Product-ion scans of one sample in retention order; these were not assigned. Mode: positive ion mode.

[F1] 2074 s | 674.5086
117.092: 100; 361.219: 14; 175.131: 13; 115.078: 12; 360.221: 11; 359.215: 10; 101.096: 8; 271.113: 7; 118.094: 6; 113.059: 6; 147.080: 5; 133.086: 5; 109.100: 4; 406.253: 4

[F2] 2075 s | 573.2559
573.256: 100; 343.139: 34; 501.231: 13; 344.140: 8; 325.122: 5; 502.232: 5; 271.117: 3; 503.317: 3; 133.090: 2; 485.216: 2; 135.076: 2; 101.056: 2; 253.107: 2; 163.113: 2

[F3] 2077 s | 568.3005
100.048: 100; 101.055: 16; 184.080: 9; 105.071: 6; 109.102: 5; 115.075: 4; 325.125: 4; 107.086: 4; 179.091: 4; 123.081: 3; 258.198: 3; 201.122: 3; 127.078: 3; 220.128: 3

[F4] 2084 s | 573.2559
573.255: 100; 343.137: 33; 501.234: 17; 344.147: 5; 325.126: 4; 502.240: 4; 271.119: 3; 115.076: 2; 345.158: 2; 485.194: 2; 314.210: 1; 253.106: 1; 503.321: 1; 167.012: 1

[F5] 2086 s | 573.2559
573.256: 100; 343.140: 35; 501.235: 14; 271.117: 6; 344.139: 6; 502.237: 5; 109.098: 3; 325.131: 3; 253.115: 2; 101.060: 2; 100.050: 2; 145.060: 2; 113.061: 2; 503.239: 1

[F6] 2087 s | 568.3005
100.048: 100; 101.053: 26; 127.074: 7; 115.075: 7; 171.883: 7; 187.112: 7; 249.168: 6; 171.060: 6; 325.134: 6; 134.063: 6; 199.135: 5; 235.157: 5; 133.088: 5; 357.182: 5

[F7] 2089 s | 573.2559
573.255: 100; 343.138: 35; 501.233: 14; 344.140: 6; 502.236: 5; 271.110: 4; 123.078: 2; 325.132: 2; 272.125: 2; 137.096: 2; 345.137: 2; 284.266: 2; 100.050: 1; 121.102: 1

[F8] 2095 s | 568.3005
100.048: 100; 101.058: 20; 167.980: 19; 124.939: 9; 283.267: 9; 143.084: 8; 121.061: 8; 325.126: 7; 117.056: 5; 101.095: 5; 131.089: 5; 211.105: 4; 133.088: 4; 199.113: 4

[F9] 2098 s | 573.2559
573.255: 100; 343.137: 40; 501.232: 16; 502.240: 7; 344.139: 7; 325.131: 5; 271.114: 4; 101.059: 3; 485.212: 2; 139.111: 2; 121.064: 2; 198.101: 1; 132.077: 1; 263.151: 1

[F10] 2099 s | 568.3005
100.049: 100; 101.058: 40; 124.938: 29; 167.980: 26; 509.214: 11; 325.127: 10; 105.072: 7; 293.173: 7; 185.993: 7; 142.946: 6; 184.072: 6; 374.103: 5; 117.056: 5; 301.177: 5

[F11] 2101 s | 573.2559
573.255: 100; 343.138: 47; 501.235: 16; 344.141: 7; 271.119: 6; 502.235: 5; 325.127: 5; 253.103: 4; 149.026: 2; 105.072: 2; 343.253: 2; 155.083: 2; 343.031: 2; 137.133: 1

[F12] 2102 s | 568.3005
100.049: 100; 124.939: 18; 101.059: 17; 167.979: 17; 325.126: 13; 509.209: 11; 121.061: 9; 133.087: 8; 277.196: 7; 185.989: 7; 213.132: 5; 136.048: 5; 179.117: 5; 125.053: 5

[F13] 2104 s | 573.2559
573.256: 100; 343.138: 28; 501.234: 12; 502.235: 7; 325.127: 7; 344.140: 5; 271.115: 5; 201.209: 4; 149.045: 3; 253.105: 2; 485.204: 2; 145.099: 2; 123.083: 2; 209.133: 2

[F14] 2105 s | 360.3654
119.086: 100; 117.070: 11; 120.089: 11; 104.063: 5; 103.054: 3; 118.075: 3; 240.268: 2; 119.161: 1; 115.056: 1

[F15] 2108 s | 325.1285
105.069: 100; 115.054: 60; 129.067: 41; 131.087: 33; 152.063: 32; 128.062: 30; 109.099: 29; 166.075: 24; 147.076: 24; 141.067: 22; 207.078: 22; 169.106: 22; 185.093: 20; 110.055: 19

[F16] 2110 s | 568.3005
100.048: 100; 105.070: 17; 101.059: 16; 147.083: 9; 195.120: 8; 131.081: 5; 124.938: 5; 125.057: 5; 244.114: 5; 133.094: 4; 135.120: 4; 127.077: 4; 123.117: 4; 215.122: 4

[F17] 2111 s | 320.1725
105.069: 100; 100.047: 66; 142.078: 56; 107.087: 36; 147.107: 30; 186.134: 24; 119.085: 23; 125.061: 21; 148.109: 20; 193.104: 20; 101.045: 20; 133.100: 18; 110.971: 18; 100.011: 17

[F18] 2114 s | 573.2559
573.255: 100; 343.141: 37; 501.234: 13; 271.115: 6; 502.231: 5; 344.141: 4; 325.130: 4; 253.103: 3; 485.206: 3; 133.087: 3; 109.102: 2; 121.099: 1; 101.058: 1; 289.130: 1

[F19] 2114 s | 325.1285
107.083: 100; 125.057: 61; 116.060: 52; 225.138: 46; 108.079: 41; 223.141: 39; 105.076: 35; 119.079: 34; 225.084: 34; 121.103: 31; 242.177: 30; 243.069: 30; 109.094: 28; 237.125: 27

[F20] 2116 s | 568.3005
100.048: 100; 105.071: 19; 101.051: 15; 173.095: 8; 109.102: 7; 133.088: 7; 185.989: 7; 287.152: 6; 325.125: 6; 199.096: 6; 239.139: 5; 183.119: 5; 109.067: 5; 152.044: 5

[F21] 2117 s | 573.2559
573.254: 100; 343.141: 34; 501.237: 14; 271.116: 7; 344.140: 6; 502.236: 4; 325.128: 4; 485.194: 3; 187.111: 2; 195.115: 2; 345.149: 2; 109.101: 2; 130.091: 2; 124.053: 2

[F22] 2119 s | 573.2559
573.254: 100; 343.138: 29; 501.232: 14; 344.144: 8; 502.232: 5; 325.121: 4; 271.123: 3; 133.090: 2; 181.097: 2; 413.181: 2; 253.107: 2; 101.061: 1; 503.239: 1; 485.216: 1

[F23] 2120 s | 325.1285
131.085: 100; 105.068: 68; 207.072: 57; 129.065: 56; 171.089: 54; 145.061: 54; 143.978: 53; 133.100: 42; 146.071: 42; 115.053: 41; 237.059: 36; 163.114: 34; 157.103: 32; 109.097: 31

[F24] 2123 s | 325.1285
129.073: 100; 109.101: 90; 107.085: 76; 123.078: 75; 171.084: 69; 223.176: 66; 121.104: 61; 183.117: 61; 161.129: 53; 119.088: 50; 137.099: 43; 125.064: 42; 103.051: 41; 102.091: 40

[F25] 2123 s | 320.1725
100.050: 100; 107.083: 39; 109.102: 31; 234.073: 21; 143.086: 19; 105.073: 17; 101.053: 16; 117.067: 15; 123.086: 11; 103.053: 11; 106.073: 10; 125.061: 9; 132.091: 9; 118.070: 7

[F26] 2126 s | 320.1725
107.084: 100; 100.047: 77; 130.081: 67; 105.068: 53; 145.100: 51; 147.078: 45; 133.099: 39; 120.087: 39; 235.114: 39; 109.099: 35; 123.078: 31; 155.087: 30; 159.121: 27; 157.098: 27

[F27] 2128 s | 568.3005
100.048: 100; 184.075: 13; 109.102: 12; 101.050: 8; 133.084: 7; 135.081: 5; 181.099: 5; 137.090: 4; 143.072: 4; 223.110: 4; 125.002: 4; 327.230: 3; 221.125: 3; 157.103: 3

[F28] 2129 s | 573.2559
573.254: 100; 343.137: 33; 501.229: 14; 344.143: 6; 502.237: 5; 271.116: 4; 325.128: 4; 253.107: 3; 269.157: 2; 109.101: 2; 485.205: 1; 143.086: 1; 413.177: 1; 107.085: 1

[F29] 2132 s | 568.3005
100.049: 100; 184.074: 30; 101.056: 15; 133.087: 10; 121.101: 8; 325.132: 6; 213.124: 6; 253.151: 5; 277.187: 4; 121.070: 4; 103.043: 4; 124.933: 4; 127.034: 4; 154.124: 4

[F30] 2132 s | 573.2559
573.255: 100; 343.137: 38; 501.233: 13; 344.144: 6; 502.234: 5; 107.084: 2; 325.130: 2; 109.096: 2; 271.115: 2; 253.107: 2; 100.048: 2; 173.130: 2; 105.069: 2; 345.139: 2

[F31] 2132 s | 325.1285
133.107: 100; 165.072: 67; 209.083: 65; 129.064: 50; 107.088: 46; 105.074: 45; 121.100: 45; 223.149: 43; 169.108: 39; 119.088: 39; 194.068: 30; 117.070: 30; 214.201: 25; 157.096: 23

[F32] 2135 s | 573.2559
573.255: 100; 343.140: 38; 501.234: 14; 344.143: 9; 325.123: 4; 502.235: 4; 271.118: 3; 109.102: 2; 272.125: 2; 457.196: 2; 485.204: 2; 253.108: 1; 120.078: 1; 147.076: 1

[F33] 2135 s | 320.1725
100.046: 100; 109.098: 38; 128.061: 25; 165.064: 24; 131.087: 20; 143.084: 18; 172.045: 15; 121.100: 13; 123.100: 13; 220.128: 13; 164.032: 11; 168.107: 10; 110.063: 10; 105.069: 9

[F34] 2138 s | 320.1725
100.048: 100; 105.073: 31; 282.151: 19; 206.097: 18; 100.987: 18; 109.106: 17; 130.083: 15; 208.241: 14; 109.067: 12; 108.048: 11; 121.060: 10; 221.135: 9; 230.111: 8; 147.121: 8

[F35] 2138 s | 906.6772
117.092: 100; 283.019: 55; 175.134: 18; 649.519: 7; 101.095: 7; 109.102: 6; 233.178: 6; 102.068: 5; 133.087: 5; 118.095: 5; 115.077: 5; 325.121: 4; 288.009: 3; 203.048: 3

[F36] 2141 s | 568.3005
184.074: 100; 100.048: 63; 124.999: 11; 311.295: 11; 215.126: 7; 133.089: 7; 185.077: 5; 101.052: 5; 213.126: 5; 109.105: 4; 104.109: 3; 325.128: 3; 160.084: 3; 312.294: 3

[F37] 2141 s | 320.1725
100.047: 100; 101.058: 24; 125.060: 17; 180.089: 14; 144.082: 12; 238.095: 9; 220.119: 9; 122.969: 7; 184.119: 7; 171.064: 6; 153.064: 6; 143.084: 5; 128.066: 5; 207.113: 5

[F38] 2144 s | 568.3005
184.074: 100; 100.048: 68; 125.001: 16; 104.110: 14; 311.296: 13; 215.128: 12; 185.076: 7; 101.054: 6; 187.108: 5; 213.121: 5; 109.099: 4; 166.061: 4; 325.120: 3; 133.098: 3

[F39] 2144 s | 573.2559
573.256: 100; 343.137: 36; 501.235: 20; 344.139: 5; 502.236: 5; 271.119: 3; 121.101: 3; 325.124: 3; 253.100: 2; 241.129: 2; 255.172: 2; 345.136: 2; 278.201: 2; 485.212: 2

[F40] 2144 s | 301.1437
119.085: 100; 105.070: 90; 100.045: 71; 128.062: 68; 125.093: 59; 139.080: 55; 103.057: 52; 110.987: 47; 123.073: 45; 134.092: 45; 170.108: 44; 117.067: 42; 174.029: 34; 129.077: 32

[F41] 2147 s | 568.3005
184.074: 100; 100.049: 89; 125.001: 24; 311.298: 22; 104.108: 18; 215.129: 17; 101.055: 9; 105.110: 7; 185.076: 6; 173.133: 5; 171.106: 5; 125.097: 5; 221.132: 5; 312.301: 5

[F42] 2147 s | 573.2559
573.254: 100; 343.138: 39; 501.233: 15; 344.140: 9; 271.116: 4; 485.216: 3; 502.231: 3; 133.095: 2; 199.149: 2; 145.103: 2; 326.118: 1; 458.195: 1; 281.183: 1; 325.136: 1

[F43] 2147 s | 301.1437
119.084: 100; 153.068: 92; 131.087: 67; 133.103: 61; 221.113: 47; 115.059: 46; 123.116: 41; 129.072: 39; 154.078: 38; 117.074: 38; 217.164: 35; 103.053: 34; 165.047: 30; 268.120: 26

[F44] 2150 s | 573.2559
573.255: 100; 343.139: 29; 501.231: 12; 344.143: 7; 271.117: 7; 502.240: 4; 325.132: 3; 133.083: 3; 253.109: 2; 123.080: 2; 503.239: 2; 123.041: 2; 100.048: 1; 171.114: 1

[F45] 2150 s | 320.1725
100.048: 100; 119.085: 37; 205.103: 25; 131.087: 19; 125.058: 16; 143.088: 12; 195.069: 11; 192.089: 10; 228.085: 10; 147.114: 9; 145.065: 9; 193.099: 9; 213.099: 8; 133.102: 8

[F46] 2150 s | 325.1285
109.101: 100; 107.082: 98; 105.066: 89; 182.105: 88; 152.063: 68; 110.067: 51; 210.060: 49; 123.058: 49; 129.069: 46; 189.092: 46; 171.117: 44; 141.075: 41; 142.079: 41; 158.073: 40

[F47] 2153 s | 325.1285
183.085: 100; 117.069: 77; 142.077: 57; 171.084: 56; 145.104: 55; 141.065: 50; 157.089: 46; 216.064: 45; 249.997: 42; 181.094: 40; 170.105: 36; 109.107: 36; 112.088: 35; 184.092: 33

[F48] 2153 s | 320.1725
100.046: 100; 220.085: 41; 101.050: 34; 125.059: 32; 133.102: 32; 201.160: 27; 135.076: 21; 195.088: 16; 121.102: 14; 110.983: 13; 203.086: 10; 187.140: 9; 117.069: 9; 131.081: 8

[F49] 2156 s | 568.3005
100.049: 100; 184.074: 44; 104.105: 11; 101.051: 9; 125.000: 9; 311.294: 6; 149.095: 5; 111.118: 5; 227.197: 4; 117.057: 4; 215.132: 4; 185.079: 4; 187.113: 4; 269.191: 4

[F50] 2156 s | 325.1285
143.082: 100; 109.064: 90; 107.049: 82; 161.095: 59; 145.068: 56; 155.075: 52; 157.100: 48; 115.054: 45; 212.114: 45; 233.088: 42; 267.099: 39; 145.098: 38; 133.030: 34; 185.103: 33

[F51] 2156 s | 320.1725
100.048: 100; 132.076: 32; 117.069: 30; 133.103: 24; 109.102: 22; 145.099: 22; 207.112: 21; 125.063: 21; 215.114: 19; 134.078: 19; 230.105: 18; 101.048: 15; 111.082: 14; 121.104: 10

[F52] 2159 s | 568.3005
100.048: 100; 184.076: 25; 101.053: 20; 104.108: 20; 187.111: 11; 125.000: 8; 127.074: 7; 133.099: 6; 215.129: 6; 119.084: 6; 149.124: 6; 227.197: 5; 107.084: 5; 109.103: 5

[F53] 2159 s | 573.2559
573.254: 100; 343.137: 29; 501.237: 12; 344.144: 7; 502.243: 6; 133.087: 5; 271.115: 5; 325.125: 4; 121.103: 2; 105.070: 2; 170.056: 2; 485.201: 2; 135.112: 1; 131.077: 1

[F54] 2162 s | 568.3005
100.048: 100; 184.074: 28; 104.109: 11; 187.110: 9; 101.056: 9; 125.006: 8; 110.104: 7; 311.290: 7; 133.085: 5; 173.133: 5; 105.074: 5; 248.140: 4; 109.102: 4; 111.082: 4

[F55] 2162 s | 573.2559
573.256: 100; 343.140: 29; 501.234: 16; 271.116: 8; 344.143: 6; 502.238: 4; 325.126: 3; 133.090: 3; 485.203: 3; 109.101: 3; 105.071: 2; 199.117: 2; 253.106: 2; 123.036: 2

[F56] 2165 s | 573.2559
573.255: 100; 343.139: 31; 501.235: 18; 105.071: 11; 344.139: 8; 271.113: 8; 502.238: 4; 485.201: 3; 189.128: 2; 147.113: 2; 253.104: 2; 137.027: 2; 429.207: 2; 325.131: 2

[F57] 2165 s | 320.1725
100.049: 100; 101.057: 26; 173.106: 16; 137.063: 14; 125.060: 13; 107.088: 13; 293.112: 13; 159.080: 12; 207.115: 12; 170.106: 11; 153.056: 11; 105.072: 9; 278.126: 9; 120.076: 9

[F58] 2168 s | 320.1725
117.074: 100; 144.091: 92; 101.056: 77; 100.046: 72; 233.132: 56; 107.090: 54; 125.061: 39; 156.098: 31; 290.215: 31; 219.114: 30; 105.069: 30; 119.085: 24; 155.092: 20; 107.021: 20

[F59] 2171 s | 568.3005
100.048: 100; 184.075: 16; 101.053: 11; 133.088: 8; 107.087: 7; 143.073: 6; 121.107: 5; 103.037: 5; 159.120: 4; 167.070: 4; 311.290: 4; 123.112: 4; 171.070: 4; 104.107: 3

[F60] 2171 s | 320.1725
100.048: 100; 125.060: 46; 117.071: 15; 170.079: 15; 129.070: 14; 223.186: 14; 147.067: 11; 113.069: 10; 101.056: 10; 161.097: 9; 171.111: 9; 189.049: 8; 231.111: 8; 137.079: 7

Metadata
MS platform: 6530 QTOF
Run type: blank
Project: sildenafil 5 species in vitro 4 hours data.
